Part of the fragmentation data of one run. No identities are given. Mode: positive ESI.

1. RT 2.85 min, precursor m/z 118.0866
116.970   0.039
117.027   0.105
117.067   0.133
117.956   0.090
118.037   0.081
118.088   1.000

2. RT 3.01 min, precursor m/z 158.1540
102.090   0.103
115.964   0.242
116.975   0.057
119.054   0.106
128.928   0.062
128.997   0.070
131.086   0.113
139.964   0.059
141.955   0.072
146.964   0.049
158.155   1.000

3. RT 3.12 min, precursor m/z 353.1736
83.024   0.097
115.039   0.083
117.070   0.108
159.080   0.112
186.961   0.155
192.908   0.094
195.120   0.069
208.105   0.072
211.162   0.083
213.048   0.090
225.146   0.076
251.164   0.116
275.989   0.108
283.004   0.083
328.898   0.173
351.180   0.144
351.251   0.101
353.176   1.000

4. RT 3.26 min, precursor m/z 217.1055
112.986   0.042
135.925   0.056
141.092   0.052
154.966   0.050
155.958   0.044
169.953   0.037
174.988   0.056
175.988   0.064
184.042   0.054
192.976   0.031
195.010   0.050
198.188   0.044
199.099   0.054
201.103   0.068
217.106   1.000

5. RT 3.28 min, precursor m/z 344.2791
85.029   0.157
95.087   0.048
107.046   0.058
125.061   0.046
163.069   0.041
183.020   0.083
184.956   0.072
195.011   0.062
212.152   0.046
223.017   0.070
240.230   0.095
241.230   0.046
285.198   0.077
289.023   0.041
303.915   0.054
320.019   0.054
325.221   0.054
344.282   1.000

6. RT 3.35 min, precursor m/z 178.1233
117.076   0.106
119.049   0.102
120.978   0.102
121.047   0.091
155.976   0.072
167.026   0.099
171.949   0.045
178.120   1.000

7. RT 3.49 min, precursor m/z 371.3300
85.027   0.147
111.117   0.087
173.962   0.071
180.997   0.082
188.021   0.076
211.863   0.082
233.111   0.095
268.198   0.057
268.265   1.000
269.262   0.196
276.938   0.060
281.978   0.065
284.184   0.104
309.162   0.065
317.943   0.065
362.347   0.068
369.352   0.087
371.329   0.409

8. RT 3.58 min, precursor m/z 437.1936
137.001   0.049
169.084   0.069
207.015   0.076
228.997   0.051
248.867   0.040
253.922   0.049
256.903   0.045
281.979   0.063
303.115   0.047
339.158   0.060
370.835   0.045
384.391   0.049
391.260   0.047
416.928   0.060
419.122   0.047
434.878   0.067
435.158   0.045
437.196   1.000

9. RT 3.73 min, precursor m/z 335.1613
117.073   0.087
179.019   0.096
201.181   0.139
231.051   0.096
257.906   0.122
264.930   0.109
279.233   0.100
283.093   0.130
289.854   0.130
295.960   0.126
310.356   0.078
312.902   0.070
313.297   0.087
319.110   0.122
321.849   0.122
332.983   0.074
333.210   0.183
335.162   1.000

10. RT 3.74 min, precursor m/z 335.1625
153.027   0.083
155.103   0.063
170.960   0.058
199.948   0.076
205.891   0.068
237.168   0.098
259.046   0.060
264.903   0.050
266.799   0.083
287.866   0.055
288.877   0.071
294.903   0.050
297.248   0.088
310.856   0.058
324.865   0.060
333.183   0.118
333.237   0.055
335.163   1.000

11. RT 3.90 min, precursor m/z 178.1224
84.962   0.093
103.038   0.100
119.052   0.136
132.096   0.072
132.954   0.090
153.938   0.065
160.062   0.111
161.973   0.043
167.023   0.057
171.983   0.079
176.008   0.082
178.124   1.000

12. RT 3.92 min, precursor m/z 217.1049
143.048   0.102
151.970   0.058
170.992   0.073
182.020   0.052
193.064   0.052
217.105   1.000

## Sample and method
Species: Mus musculus
Mass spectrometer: maXis
Health: autism spectrum disorder model
Study: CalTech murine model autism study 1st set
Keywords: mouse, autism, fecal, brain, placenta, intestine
